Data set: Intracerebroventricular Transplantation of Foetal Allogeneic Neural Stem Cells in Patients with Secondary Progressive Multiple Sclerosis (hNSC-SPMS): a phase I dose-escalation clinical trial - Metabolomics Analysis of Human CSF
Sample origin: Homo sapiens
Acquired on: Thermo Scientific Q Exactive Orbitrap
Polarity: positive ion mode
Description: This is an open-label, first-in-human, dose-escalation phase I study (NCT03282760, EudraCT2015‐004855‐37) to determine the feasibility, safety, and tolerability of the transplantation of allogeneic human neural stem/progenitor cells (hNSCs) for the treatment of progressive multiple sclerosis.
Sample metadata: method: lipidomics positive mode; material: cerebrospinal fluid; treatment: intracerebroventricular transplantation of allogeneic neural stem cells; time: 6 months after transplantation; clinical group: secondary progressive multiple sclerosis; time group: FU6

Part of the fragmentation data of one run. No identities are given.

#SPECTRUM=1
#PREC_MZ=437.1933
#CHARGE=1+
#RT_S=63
51.0327 | 29;
90.9087 | 26;
226.8622 | 32;
259.9522 | 34;
437.1900 | 100

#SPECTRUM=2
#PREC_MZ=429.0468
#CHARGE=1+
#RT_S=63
61.9972 | 29;
63.9157 | 28;
65.9608 | 29;
91.0579 | 76;
133.1025 | 34;
167.0554 | 74;
358.8963 | 38;
359.0282 | 100

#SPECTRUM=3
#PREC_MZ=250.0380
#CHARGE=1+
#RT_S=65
51.0077 | 28;
89.1258 | 36;
93.0445 | 36;
129.8886 | 50;
156.9266 | 37;
189.0358 | 40;
227.0216 | 80;
229.0005 | 100;
247.0128 | 58

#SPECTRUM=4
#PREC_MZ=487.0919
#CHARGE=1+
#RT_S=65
58.0268 | 48;
59.0611 | 49;
158.9078 | 51;
261.7498 | 56;
487.0952 | 100

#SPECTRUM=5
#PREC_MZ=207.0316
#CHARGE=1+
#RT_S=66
72.9211 | 20;
142.0351 | 29;
143.0360 | 100;
161.0463 | 88;
184.8883 | 20

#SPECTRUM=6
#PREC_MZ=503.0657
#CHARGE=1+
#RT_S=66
54.2381 | 67;
59.5883 | 77;
72.8089 | 77;
104.9338 | 83;
133.6484 | 82;
201.1165 | 81;
238.6144 | 88;
324.0026 | 100

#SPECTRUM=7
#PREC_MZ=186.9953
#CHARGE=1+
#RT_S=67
60.0815 | 4;
104.9928 | 100;
121.0165 | 5;
145.0973 | 10

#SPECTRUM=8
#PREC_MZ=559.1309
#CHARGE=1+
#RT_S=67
53.0624 | 43;
171.8810 | 46;
209.9226 | 57;
218.1492 | 44;
219.0657 | 55;
313.7936 | 51;
389.2540 | 48;
448.1596 | 51;
473.8191 | 54;
483.0182 | 59;
513.2612 | 51;
559.1281 | 100

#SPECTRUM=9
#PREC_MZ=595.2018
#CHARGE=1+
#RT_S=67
59.0611 | 100;
133.8634 | 31;
176.1939 | 27;
306.7103 | 37

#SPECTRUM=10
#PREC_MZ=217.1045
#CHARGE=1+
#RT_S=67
71.0879 | 12;
91.0000 | 11;
111.9968 | 12;
157.1931 | 12;
217.1040 | 100

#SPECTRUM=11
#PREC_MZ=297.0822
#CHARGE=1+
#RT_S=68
73.0475 | 8;
83.0472 | 2;
91.0578 | 26;
138.0631 | 2;
225.0418 | 13;
256.2645 | 4;
265.0203 | 6;
266.9985 | 18;
281.0506 | 29;
283.0302 | 100

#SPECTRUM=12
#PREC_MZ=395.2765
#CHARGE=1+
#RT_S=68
65.9531 | 10;
66.0682 | 13;
97.0844 | 14;
106.0850 | 12;
293.1097 | 13;
302.7300 | 15;
314.2589 | 14;
323.1703 | 15;
331.9340 | 16;
356.9176 | 13;
395.2756 | 100

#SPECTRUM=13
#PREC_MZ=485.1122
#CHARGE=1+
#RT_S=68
79.0416 | 64;
88.9805 | 77;
104.0697 | 73;
328.0309 | 67;
485.1070 | 100

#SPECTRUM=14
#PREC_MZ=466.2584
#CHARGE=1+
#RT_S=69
135.0799 | 46;
191.1067 | 100;
211.0705 | 50;
323.2334 | 46;
366.7001 | 47

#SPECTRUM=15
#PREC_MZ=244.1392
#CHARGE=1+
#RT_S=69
82.9993 | 1;
86.8938 | 1;
101.0087 | 11;
119.0191 | 100;
124.0247 | 3;
137.0295 | 63;
142.0350 | 61;
160.0454 | 32;
161.0658 | 90;
163.9350 | 1;
179.0763 | 83;
184.0811 | 8;
202.0927 | 3;
203.1142 | 2

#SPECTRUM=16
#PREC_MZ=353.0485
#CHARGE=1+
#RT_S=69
62.1826 | 74;
67.9773 | 82;
92.1609 | 100;
115.6605 | 96;
127.5313 | 90;
128.9540 | 98;
192.5800 | 89;
223.7149 | 95;
232.5639 | 100;
238.7633 | 93

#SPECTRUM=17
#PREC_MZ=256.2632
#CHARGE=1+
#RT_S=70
52.1026 | 33;
53.4767 | 31;
63.0359 | 36;
73.5714 | 38;
79.0272 | 40;
117.7864 | 38;
201.6866 | 42;
256.2623 | 100

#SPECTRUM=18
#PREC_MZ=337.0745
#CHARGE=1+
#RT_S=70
67.6011 | 2;
70.8747 | 2;
75.8736 | 2;
90.5890 | 2;
123.3814 | 2;
190.0211 | 2;
198.4630 | 2;
316.4521 | 2;
337.0744 | 100

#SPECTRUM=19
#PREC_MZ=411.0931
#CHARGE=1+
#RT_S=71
84.9959 | 1;
104.9930 | 1;
252.7435 | 1;
257.0830 | 1;
411.0934 | 100

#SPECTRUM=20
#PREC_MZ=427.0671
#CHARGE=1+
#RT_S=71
80.5534 | 90;
150.2402 | 100;
161.6189 | 99;
170.9319 | 82;
193.2896 | 81;
261.8982 | 77

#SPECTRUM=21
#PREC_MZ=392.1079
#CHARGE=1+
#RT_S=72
87.0938 | 15;
91.0581 | 53;
92.0574 | 21;
118.1351 | 15;
167.0559 | 30;
168.0571 | 36;
195.8322 | 16;
223.0632 | 29;
224.0650 | 82;
225.0430 | 37;
225.0626 | 54;
226.0430 | 57;
226.0618 | 63;
227.0402 | 76;
228.0417 | 52;
289.8045 | 17;
300.0618 | 36;
301.0594 | 50;
302.0608 | 100

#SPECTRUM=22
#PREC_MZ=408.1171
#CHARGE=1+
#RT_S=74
57.0117 | 4;
73.0475 | 24;
91.0580 | 100;
324.9887 | 8;
342.9965 | 23;
344.9772 | 32;
359.0288 | 77

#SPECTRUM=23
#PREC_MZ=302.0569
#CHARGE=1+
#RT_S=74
52.9968 | 5;
70.0003 | 7;
127.8594 | 6;
300.3513 | 6;
302.0598 | 100

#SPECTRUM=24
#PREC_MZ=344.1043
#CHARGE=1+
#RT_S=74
62.8445 | 6;
72.3639 | 6;
92.1551 | 9;
133.6761 | 7;
252.3905 | 9;
286.0082 | 10;
301.0616 | 26;
302.0594 | 100

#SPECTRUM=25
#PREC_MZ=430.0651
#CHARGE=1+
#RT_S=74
161.1114 | 78;
227.9045 | 93;
255.0943 | 100;
379.0150 | 85

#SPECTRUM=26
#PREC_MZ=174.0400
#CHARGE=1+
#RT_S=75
89.0002 | 34;
103.9413 | 36;
127.0298 | 35;
128.1562 | 38;
159.8095 | 38;
169.0349 | 100

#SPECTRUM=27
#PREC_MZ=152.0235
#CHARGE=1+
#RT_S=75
57.9371 | 81;
98.9000 | 100

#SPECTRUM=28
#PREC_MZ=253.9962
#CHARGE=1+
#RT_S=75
56.3834 | 98;
60.3691 | 88;
82.7800 | 100

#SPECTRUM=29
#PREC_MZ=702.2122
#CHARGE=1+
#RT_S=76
54.0493 | 66;
91.0575 | 100;
322.0720 | 86;
348.3373 | 94;
432.4326 | 83;
554.0783 | 76

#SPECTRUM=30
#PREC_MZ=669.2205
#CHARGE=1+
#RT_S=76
50.8042 | 34;
56.8565 | 30;
58.2197 | 37;
59.0612 | 100;
66.7455 | 40;
79.7685 | 34;
97.5256 | 35;
123.1324 | 35;
126.5869 | 32

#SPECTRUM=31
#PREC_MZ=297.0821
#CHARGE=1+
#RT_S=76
73.0477 | 12;
91.0579 | 25;
142.0139 | 2;
142.0236 | 2;
225.0431 | 12;
257.0627 | 2;
265.0202 | 7;
266.9994 | 24;
281.0510 | 27;
283.0055 | 2;
283.0302 | 100

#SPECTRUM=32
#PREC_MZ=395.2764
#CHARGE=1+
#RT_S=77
70.8917 | 7;
93.1287 | 6;
132.9233 | 7;
227.1396 | 8;
240.8379 | 8;
372.4452 | 9;
376.0454 | 8;
395.2757 | 100

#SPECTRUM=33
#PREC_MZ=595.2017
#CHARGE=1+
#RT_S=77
59.0612 | 87;
85.9952 | 72;
134.0115 | 69;
270.7894 | 78;
297.1214 | 92;
304.0709 | 100;
447.7726 | 79;
550.0922 | 89;
567.9844 | 94

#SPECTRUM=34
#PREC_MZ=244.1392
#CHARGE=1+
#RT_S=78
68.9784 | 1;
74.0864 | 1;
81.9393 | 1;
101.0087 | 8;
119.0192 | 100;
124.0248 | 2;
137.0295 | 63;
142.0350 | 62;
143.0563 | 2;
155.0691 | 1;
160.0454 | 33;
161.0437 | 3;
161.0659 | 89;
179.0763 | 77;
184.0819 | 6;
202.0926 | 2;
203.1125 | 3;
230.2014 | 2

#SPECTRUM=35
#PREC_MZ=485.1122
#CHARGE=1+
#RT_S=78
146.0059 | 82;
188.7989 | 95;
221.9373 | 100;
270.2817 | 95;
380.8916 | 100;
464.9573 | 88

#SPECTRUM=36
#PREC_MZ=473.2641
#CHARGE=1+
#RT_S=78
59.0611 | 100;
71.0043 | 35;
94.8798 | 46;
104.9923 | 39;
111.1367 | 39;
160.8443 | 48;
186.2162 | 40;
280.7863 | 42;
307.7618 | 38;
361.7428 | 40

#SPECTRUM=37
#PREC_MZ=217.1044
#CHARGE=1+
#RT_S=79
66.3963 | 9;
77.7028 | 9;
77.7431 | 10;
98.3462 | 11;
114.9764 | 11;
121.8037 | 10;
213.9367 | 14;
217.1045 | 100

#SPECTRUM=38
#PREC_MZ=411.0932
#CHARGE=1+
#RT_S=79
101.1068 | 2;
104.9928 | 2;
165.1272 | 2;
411.0934 | 100

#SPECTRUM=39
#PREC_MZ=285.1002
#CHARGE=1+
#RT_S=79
54.0267 | 2;
225.0425 | 100;
225.0616 | 57;
226.0439 | 8;
227.0211 | 16;
227.0401 | 93;
229.0008 | 4;
229.0209 | 7

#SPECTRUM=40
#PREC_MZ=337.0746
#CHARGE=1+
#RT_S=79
174.9129 | 17;
193.1443 | 16;
328.2072 | 21;
337.0740 | 100

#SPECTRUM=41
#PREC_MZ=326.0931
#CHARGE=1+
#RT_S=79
60.3985 | 16;
64.7145 | 22;
69.1731 | 21;
71.8371 | 21;
74.6168 | 18;
92.3276 | 18;
96.3717 | 20;
226.4184 | 22;
255.2479 | 22;
261.0303 | 100

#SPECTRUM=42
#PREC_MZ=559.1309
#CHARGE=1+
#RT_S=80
69.8979 | 82;
75.0987 | 100;
82.0712 | 76;
169.9230 | 98;
186.8734 | 86;
322.0124 | 100

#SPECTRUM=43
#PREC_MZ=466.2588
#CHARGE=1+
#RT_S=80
135.0803 | 53;
161.7963 | 35;
191.1068 | 100;
315.9775 | 35

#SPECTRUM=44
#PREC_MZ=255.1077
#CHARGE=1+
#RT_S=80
76.0214 | 86;
84.8954 | 100;
98.8927 | 98;
169.8810 | 96

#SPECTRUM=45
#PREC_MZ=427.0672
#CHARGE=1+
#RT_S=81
80.0061 | 100;
89.0313 | 83;
134.0233 | 87;
193.1568 | 91;
378.4426 | 91

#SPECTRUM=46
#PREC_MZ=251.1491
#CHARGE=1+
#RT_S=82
75.0446 | 2;
127.0473 | 2;
135.0805 | 3;
149.0232 | 2;
149.0450 | 12;
157.0742 | 2;
167.0555 | 100;
169.0350 | 3;
209.1024 | 23;
212.9006 | 2

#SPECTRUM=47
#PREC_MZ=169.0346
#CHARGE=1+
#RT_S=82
72.0816 | 19;
86.0972 | 22;
109.0652 | 29;
123.1173 | 22;
151.0241 | 23;
169.0351 | 100

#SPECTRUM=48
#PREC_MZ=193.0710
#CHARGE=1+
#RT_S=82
70.8921 | 32;
169.0344 | 51;
169.0526 | 100;
188.0538 | 35

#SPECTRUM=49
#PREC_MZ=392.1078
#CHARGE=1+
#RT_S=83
91.0580 | 100;
126.9472 | 56;
196.2120 | 62;
226.0436 | 81;
302.0584 | 70

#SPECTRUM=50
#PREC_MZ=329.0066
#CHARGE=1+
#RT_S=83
54.0004 | 9;
72.0326 | 11;
99.9861 | 12;
104.9927 | 79;
129.0188 | 13;
165.8454 | 10;
170.9635 | 11;
227.0218 | 100;
229.0015 | 30;
245.0317 | 13;
247.0077 | 25

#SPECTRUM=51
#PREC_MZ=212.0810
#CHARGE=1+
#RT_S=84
169.0355 | 34;
170.0354 | 100;
170.0531 | 56
